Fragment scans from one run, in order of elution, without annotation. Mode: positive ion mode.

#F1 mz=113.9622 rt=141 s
54.9275:8 55.9254:21 56.9261:5 57.9217:17 62.0048:98 62.9559:9 72.9281:100 73.9276:6 74.9339:9 84.9933:8

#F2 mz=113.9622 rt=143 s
54.9244:10 55.9269:100 56.9570:6 57.9279:5 60.9953:5 62.0096:13 63.0160:7 63.9175:4 65.9191:4 71.9285:4 72.9316:37 73.9294:7 85.0046:6

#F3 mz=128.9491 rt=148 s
54.9320:7 55.9284:75 56.9354:22 57.9279:22 59.9229:16 60.9841:10 62.9754:12 66.9466:8 68.9505:80 70.9478:8 71.9232:85 72.9333:100 74.0103:6 75.0190:6 76.9292:27 80.9377:10 81.9331:34 83.9288:5

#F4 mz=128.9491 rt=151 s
55.9300:86 56.9307:34 57.9310:34 59.9229:8 60.9825:11 70.9391:7 71.9267:76 72.9351:100 74.0103:5 76.9310:5 77.0352:8 80.9396:6 81.9331:52 83.9363:7 89.0378:6 98.9621:8 112.9487:9 127.0277:6

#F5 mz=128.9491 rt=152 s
53.9340:16 54.9320:9 55.9269:100 57.9264:43 59.9229:24 63.0192:8 67.9280:30 68.9505:10 69.9310:5 70.9391:12 71.9215:85 72.9333:87 73.9487:6 74.9339:9 77.0334:54 81.9312:19 98.9559:9 117.9770:5

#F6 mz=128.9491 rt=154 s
55.9254:29 57.9155:47 59.9340:14 60.9794:14 62.0080:10 71.9232:100 72.9333:94 73.9311:12 74.9375:6 80.9340:7 81.9349:28 97.0074:6 98.9600:13 115.0527:6

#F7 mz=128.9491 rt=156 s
53.9340:6 55.9300:100 56.9292:5 57.9264:55 59.9197:5 61.0049:4 65.0332:4 68.9522:4 69.9344:11 70.9357:5 71.9232:72 72.9298:78 75.0154:4 77.0369:9 81.9312:9 83.9363:4 90.8992:11 102.0411:5

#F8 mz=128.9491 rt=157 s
55.9284:11 56.9230:5 57.9248:13 59.9197:10 60.9794:5 62.0032:5 63.0176:7 68.9454:6 70.9357:5 71.9267:46 72.9316:100 73.9329:11 74.9321:7 75.9399:5 77.0352:8 81.9349:15 83.9382:8 98.9641:52

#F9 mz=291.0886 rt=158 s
65.0349:25 68.9930:20 77.0334:83 78.0316:14 83.0426:9 89.0320:12 91.0495:49 93.0322:8 95.0463:7 105.0331:18 111.0431:14 115.0527:41 116.0579:8 119.0529:23 123.0420:100 124.0428:8 139.0375:13 147.0465:8

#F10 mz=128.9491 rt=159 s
55.9284:81 57.9279:24 59.9245:10 60.9794:7 62.9380:7 67.9347:6 68.9420:20 70.9374:6 71.9267:82 72.9316:100 74.0896:24 75.0207:15 80.9340:11 81.9349:29 82.9307:7 83.9363:28 84.9423:12 115.0527:10

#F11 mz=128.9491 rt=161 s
54.9593:43 55.9162:66 57.9310:51 59.9229:17 71.9232:100 72.9298:82 74.9339:11 81.9331:38 87.9425:10 101.0349:12

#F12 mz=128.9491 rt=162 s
50.0045:9 55.9269:88 57.9248:81 59.9260:27 61.0001:10 63.0127:7 65.0349:9 68.9454:24 70.9391:12 71.9250:100 72.9351:71 74.0086:25 77.0352:9 81.9331:29 87.0143:9 89.0301:7 91.0495:8 127.0462:9

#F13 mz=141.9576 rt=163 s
55.9269:33 57.9232:29 58.9384:7 59.9260:42 60.9794:100 61.9226:19 62.9738:92 65.9341:7 67.9297:17 68.9284:8 69.9276:8 72.9333:16 80.9690:8 82.9438:13 84.9348:8 85.9202:12 90.9128:13 115.0548:10

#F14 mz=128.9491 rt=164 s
55.9269:23 57.9279:13 61.0017:8 63.0225:10 69.9379:12 71.9250:82 72.9333:100 75.0225:19 77.0280:13 81.9331:15 84.9423:8 98.9559:10 102.0494:11 120.9537:10

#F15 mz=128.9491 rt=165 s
55.9269:86 57.9264:38 59.9245:22 60.9841:37 63.0127:11 64.0157:10 68.9454:14 69.9310:15 70.9357:12 71.9250:72 72.9316:100 76.9274:28 77.0352:16 80.9359:10 81.9368:31 84.9348:47 91.0495:10 98.9600:36

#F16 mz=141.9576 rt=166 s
50.0089:4 53.9310:5 55.9284:12 59.9245:44 60.9778:100 61.9258:4 62.9705:27 65.9291:4 67.9280:4 68.9386:4 72.9333:8 74.0050:6 76.0291:4 90.9167:5 102.0473:6 115.0570:10 126.0426:5 128.0584:9

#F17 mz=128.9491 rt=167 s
55.9284:14 57.9310:18 59.9245:26 61.0049:12 62.0096:100 69.9310:12 71.9250:89 72.9281:85 74.0103:29 76.0237:24 81.9219:39 86.0132:13 89.0378:17 91.0534:16 98.9600:26 115.0527:34 127.0554:13

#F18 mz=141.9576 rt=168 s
54.9366:12 55.9330:48 56.9354:12 57.9295:14 59.9276:76 60.9810:100 61.9146:25 62.9786:54 65.0316:14 67.9314:31 72.9298:10 74.0086:11 77.0298:7 83.9270:25 89.0822:29 90.9128:14 115.0505:18 127.0508:10

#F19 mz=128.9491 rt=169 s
55.9254:21 57.9310:15 59.9229:13 60.9825:14 63.0225:6 70.9357:7 71.9267:51 72.9351:52 74.0015:100 76.9274:6 78.0406:7 81.9312:15 83.9288:25 85.9316:10 100.9567:9

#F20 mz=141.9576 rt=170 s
55.9239:16 56.9415:8 57.9279:6 58.9353:4 59.9229:37 60.9794:100 61.9226:5 62.9770:33 65.9590:4 67.9280:10 69.9276:6 72.9316:4 74.0103:5 76.0237:4 82.9736:5 89.0340:5 90.9089:9 98.0157:4

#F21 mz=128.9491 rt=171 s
55.9300:29 57.9295:22 59.9213:9 60.9778:9 70.9374:24 71.9215:100 72.9333:57 74.0103:22 75.0243:13 77.0280:38 81.9256:38 97.9388:9 100.9588:13 102.0473:12 115.0395:13 126.0449:10

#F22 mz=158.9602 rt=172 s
55.9269:31 56.9354:6 59.9229:7 60.9841:5 61.9951:10 63.0160:17 71.9250:19 72.9333:100 73.9294:2 74.9339:2 76.9238:3 77.0352:5 89.0359:5 91.0534:4 99.0191:3 115.0505:7 118.9681:3

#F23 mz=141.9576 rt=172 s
55.9300:26 56.9307:16 57.9264:9 59.9229:59 60.9794:100 61.9194:8 62.9754:52 65.0299:6 67.9297:21 72.9246:9 83.9270:17 87.0181:6 89.0340:20 90.9109:11 101.0390:8 115.0505:10 127.0508:6 128.0584:10

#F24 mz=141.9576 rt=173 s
55.9269:24 56.9338:43 57.9264:100 59.9229:54 60.9794:82 61.9097:14 62.9721:57 67.9246:19 74.0121:15 77.0334:10 86.0056:13 89.0359:15 90.9148:35 101.0452:8 102.0411:9 115.0505:8 127.0439:7 129.0630:8

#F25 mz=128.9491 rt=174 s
55.9284:24 57.9264:15 59.9229:27 67.9280:10 69.9344:14 70.9305:12 71.9232:76 72.9351:54 74.0121:13 77.0334:11 81.9312:100 87.0181:9 98.0117:9 98.9580:14 102.0411:10 115.0570:9

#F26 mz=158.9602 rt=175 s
55.9269:30 56.9385:7 59.9229:2 60.9794:7 62.0096:5 63.0144:6 65.0382:4 71.9250:16 72.9316:100 73.9329:6 77.0369:4 78.0406:3 89.0359:12 90.0350:3 91.0495:5 115.0527:11 128.0584:3

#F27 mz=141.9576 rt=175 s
55.9239:18 57.9295:39 58.9369:5 59.9229:47 60.9825:100 62.0080:7 62.9770:44 67.9297:10 74.0138:9 81.9386:4 83.9288:5 86.0113:5 89.0398:8 90.9128:15 102.0473:11 103.0461:9 115.0505:13 128.0653:5

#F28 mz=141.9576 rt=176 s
55.9284:12 56.9261:7 57.9248:11 59.9229:37 60.9778:100 61.9226:10 62.9770:54 65.9341:7 66.9332:7 67.9297:10 71.9267:6 72.9298:9 77.0316:9 83.9232:16 89.0340:14 90.9128:11 110.9806:10 115.0548:8

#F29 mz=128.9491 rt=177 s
51.9256:19 55.9284:28 57.9295:22 59.9260:30 69.9362:30 71.9180:100 72.9316:76 74.0068:41 81.9331:42 83.9270:17 86.0075:34 89.0320:26 91.0514:28 98.9580:17

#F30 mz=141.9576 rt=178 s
55.9284:10 57.9248:6 59.9245:26 60.9810:100 62.0080:5 62.9754:22 65.0332:11 67.9297:12 72.9316:6 74.0086:10 76.0291:8 77.0334:7 83.9251:21 88.0251:5 89.0359:6 90.9128:27 102.0452:6 115.0505:14

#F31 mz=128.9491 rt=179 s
55.9315:22 57.9248:31 59.9229:21 61.0033:13 64.0256:17 67.9314:24 71.9250:53 72.9333:100 74.0121:26 75.0101:32 77.0405:22 81.9312:41 82.9345:15 83.9307:16 86.0075:23 98.9580:15 115.0527:26 126.0426:21

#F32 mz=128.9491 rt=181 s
55.9239:18 57.9310:21 59.9292:31 62.0096:24 65.0250:45 71.9232:42 72.9316:34 74.0138:9 75.0190:10 77.0316:9 78.0460:10 81.9312:100 86.0113:12 89.0340:14 98.9539:24 100.0295:11 115.0527:18 127.0554:12

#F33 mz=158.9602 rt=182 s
55.9254:37 56.9385:4 59.9260:2 60.9969:12 62.0048:3 63.0160:3 65.0266:3 71.9232:21 72.9316:100 73.9276:3 77.0369:3 89.0359:7 94.9327:2 102.0452:2 115.0527:3 128.0584:5

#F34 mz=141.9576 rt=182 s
55.9177:59 57.9264:9 58.9337:7 59.9229:68 60.9825:100 62.0048:13 62.9754:67 67.9229:19 68.9267:11 72.9333:8 74.0121:12 75.0172:13 77.0316:17 79.0471:14 89.0320:9 115.0417:17 116.0513:26 127.0577:8

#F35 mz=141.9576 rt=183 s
55.9269:19 59.9229:31 60.9794:100 61.9226:8 62.9754:50 65.9391:9 67.9314:18 72.9316:7 74.0156:10 77.0352:10 83.9251:8 89.0340:16 90.9070:12 91.0534:7 102.0432:13 115.0548:13 128.0584:17 139.0568:8

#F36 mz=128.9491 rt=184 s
55.9300:33 57.9279:58 59.9213:24 61.0033:23 63.0127:20 65.0217:74 71.9250:100 72.9333:70 74.0086:52 75.0172:28 77.0352:27 78.0460:31 81.9331:38 100.9526:19 102.0452:21

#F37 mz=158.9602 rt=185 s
55.9269:37 56.9354:4 59.9245:7 61.0001:2 62.0080:5 63.0176:19 71.9215:22 72.9316:100 73.9329:4 74.9286:19 77.0334:7 80.9414:3 82.0442:2 88.0251:3 89.0301:8 102.0370:9 127.0577:2 128.0630:6

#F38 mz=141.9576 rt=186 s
55.9208:10 56.9354:13 57.9279:15 59.9245:45 60.9810:99 61.9226:29 62.9786:100 67.9212:29 68.9267:10 72.9298:22 74.0068:11 77.0334:8 89.0340:9 90.9109:9 100.9506:7 115.0527:22 115.9389:31 126.0403:9

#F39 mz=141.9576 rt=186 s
55.9284:14 56.9354:9 59.9245:52 60.9810:100 61.9130:6 62.9738:53 63.9208:10 67.9280:9 69.9276:8 72.9333:5 74.0121:5 77.0369:9 83.9270:7 84.9291:7 89.0359:9 90.9109:19 115.0439:24 127.0600:5

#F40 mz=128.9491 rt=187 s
55.9254:42 57.9279:95 60.9969:22 61.9258:41 69.9327:27 71.9267:71 72.9316:100 74.0138:59 76.0255:32 77.0316:60 78.0424:20 81.9349:72 98.9641:23 100.9506:27 126.0472:22

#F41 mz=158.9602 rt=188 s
55.9269:19 59.9245:10 61.0001:7 62.0096:26 63.0160:24 68.9947:12 70.9374:6 71.9250:9 72.9316:100 77.0369:15 78.0424:6 86.0094:6 89.0359:16 102.0452:8 104.0476:7 108.9934:14 115.0505:14 128.0584:13

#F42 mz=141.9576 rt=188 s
57.9232:26 59.9229:55 60.9810:100 61.9210:25 62.9754:95 64.9359:12 66.9248:9 67.9280:15 74.0103:23 75.0172:57 77.0316:10 85.0046:18 89.0340:16 90.9128:14 91.0495:10 102.0390:19 115.0548:29 128.0653:14

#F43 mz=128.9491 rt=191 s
51.9315:27 55.9254:100 57.9279:77 59.9260:22 61.0017:25 62.0064:17 63.0176:19 65.0283:70 67.9280:36 71.9232:92 72.9281:46 74.0033:57 75.0172:29 77.0352:23 79.0453:17 79.9430:17 81.9331:86 126.0495:17

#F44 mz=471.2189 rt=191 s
89.0359:70 108.9699:56 117.0387:84 120.9447:46 131.9569:56 132.9058:93 134.9185:53 135.0421:87 145.0312:52 150.9151:69 159.0067:45 163.0389:100 172.9728:48 187.9528:92 205.9673:58 216.9576:57 238.9813:77 239.9724:77

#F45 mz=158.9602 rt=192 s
55.9300:7 59.9926:7 61.0017:52 62.0080:88 63.0176:100 71.9267:4 72.9298:15 74.0086:2 77.0334:9 85.0046:3 86.0113:4 87.0219:3 89.0340:23

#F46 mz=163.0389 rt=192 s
59.9926:8 61.0017:49 62.0096:94 63.0160:100 64.0206:5 67.9280:3 77.0334:10 86.0113:3 87.0200:3 89.0340:25 90.0389:2 110.0126:2 158.0843:2

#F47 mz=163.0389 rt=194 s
59.9926:31 61.0001:79 62.0096:100 63.0176:80 64.0190:6 67.9297:8 73.0015:3 74.0121:5 77.0334:14 78.0388:2 83.9251:5 84.9970:2 86.0113:7 87.0200:5 88.0232:3 89.0359:48 90.0408:4 98.0157:2

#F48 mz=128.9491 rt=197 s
55.9254:63 57.9279:100 59.9245:33 62.0112:44 63.0144:25 71.9267:23 72.9316:95 74.0103:52 75.0154:86 76.0255:18 77.0334:64 78.0460:26 81.9312:36 86.0113:40 87.0219:23 89.0359:75 95.9362:22 115.0527:27

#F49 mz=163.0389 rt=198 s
50.0060:2 51.9301:5 59.9942:13 61.0017:53 62.0096:89 63.0160:100 64.0190:9 66.9298:2 67.9297:16 74.0121:3 77.0369:10 83.9270:4 86.0094:5 87.0238:3 88.0155:2 89.0340:24 90.0389:3 98.0096:3

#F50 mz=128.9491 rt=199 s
54.9290:17 55.9269:77 56.9323:15 57.9232:100 59.9245:34 61.0033:49 62.0048:14 65.0316:12 67.9330:12 71.9215:46 72.9298:54 73.9998:92 75.0172:28 77.0334:11 80.9359:15 81.9312:38 98.9621:26 103.0399:66

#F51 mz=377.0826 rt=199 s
77.0369:38 82.0275:32 89.0340:100 91.0475:52 105.0268:64 107.0496:74 135.0445:33 176.9758:45 180.0706:32 203.0704:52 220.0335:52 221.9741:67 237.0494:37 238.9687:76 248.8164:31 330.6507:42 333.0287:34 362.8874:33

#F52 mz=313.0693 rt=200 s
68.9896:16 77.0352:37 91.0514:23 103.0523:15 105.0331:18 115.0505:25 128.8817:18 129.0304:13 131.0675:15 141.0643:14 152.0635:23 153.0188:62 165.0674:20 182.0584:13 209.0592:12 212.0699:18 255.0681:100 256.0756:15

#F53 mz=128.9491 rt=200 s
55.9300:42 57.9264:62 59.9213:11 61.0017:20 62.0080:16 63.0144:11 71.9250:30 72.9316:52 74.0103:46 75.0190:19 76.0255:27 77.0334:100 78.0460:11 81.9368:42 89.0340:12 98.9539:16 101.0349:12 102.0494:15

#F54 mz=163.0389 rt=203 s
59.9926:11 61.0017:66 62.0080:100 63.0160:95 64.0157:14 67.9297:39 74.0086:14 77.0369:14 78.0352:3 83.9270:20 84.9310:6 86.0113:7 87.0200:3 89.0359:30 90.0408:3 91.0495:4 115.0483:3 139.0471:6

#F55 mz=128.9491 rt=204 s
55.9254:82 57.9279:100 59.9229:59 61.0065:44 63.0127:15 67.9263:26 71.9250:35 72.9333:79 74.0103:55 75.0207:30 76.0273:74 77.0334:27 77.9412:17 81.9349:41 84.9423:24 86.0150:59 98.9580:17 117.0763:55

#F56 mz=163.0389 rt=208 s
59.9942:11 61.0017:71 62.0080:93 63.0160:100 64.0223:6 65.0316:5 65.9341:5 67.9297:49 72.9333:5 75.0190:5 77.0316:10 83.9288:17 87.0162:5 89.0359:33 91.0495:6 99.0170:6 139.0568:5 161.0411:5

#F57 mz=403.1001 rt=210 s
65.0332:4 67.0119:7 68.9913:10 91.0495:25 111.0086:4 115.0505:4 119.0484:35 121.0280:14 141.0716:4 145.0288:15 153.0163:100 154.0177:8 163.0389:7 197.0624:3 229.0471:4 243.0631:5 271.0620:100 272.0601:14

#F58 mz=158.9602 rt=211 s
50.0074:7 55.9300:21 56.9354:8 59.9926:8 60.9985:28 62.0080:29 63.0160:38 71.9250:15 72.9298:100 74.0174:7 75.0190:5 77.0352:11 87.0143:5 89.0320:21 91.0475:6 115.0461:6 127.0439:10 128.0607:10

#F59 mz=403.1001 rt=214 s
67.0119:6 68.9930:8 91.0514:26 111.0064:4 119.0484:30 121.0258:12 141.0716:4 145.0263:13 153.0188:96 154.0227:7 163.0389:6 169.0661:3 197.0653:3 225.0515:4 229.0533:3 243.0631:5 271.0587:100 272.0634:14

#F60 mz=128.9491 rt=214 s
55.9239:32 56.9307:20 57.9295:100 58.9275:11 59.9847:34 61.0001:13 62.0096:12 63.0192:22 71.9250:17 72.9298:58 74.0103:61 75.0190:21 78.0424:14 80.9414:16 81.9275:27 83.9326:28 101.0328:12 115.0483:12

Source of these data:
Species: Tasmannia piperita
MS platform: Xevo G2 XS Tof
Preparation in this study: Plant extract analysed by UPLC-QTOF (Xevo G2 XS) in data-dependent acquisition mode.
Study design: Metabolomics profiling of an extract of the plant Tasmannia piperita, studied as a natural fungicide. Runs include data-dependent acquisitions of different extract preparations and acquisitions at different collision energy ramps.
Material: plant extract
Method: collision energy ramp 45-60 V
Project: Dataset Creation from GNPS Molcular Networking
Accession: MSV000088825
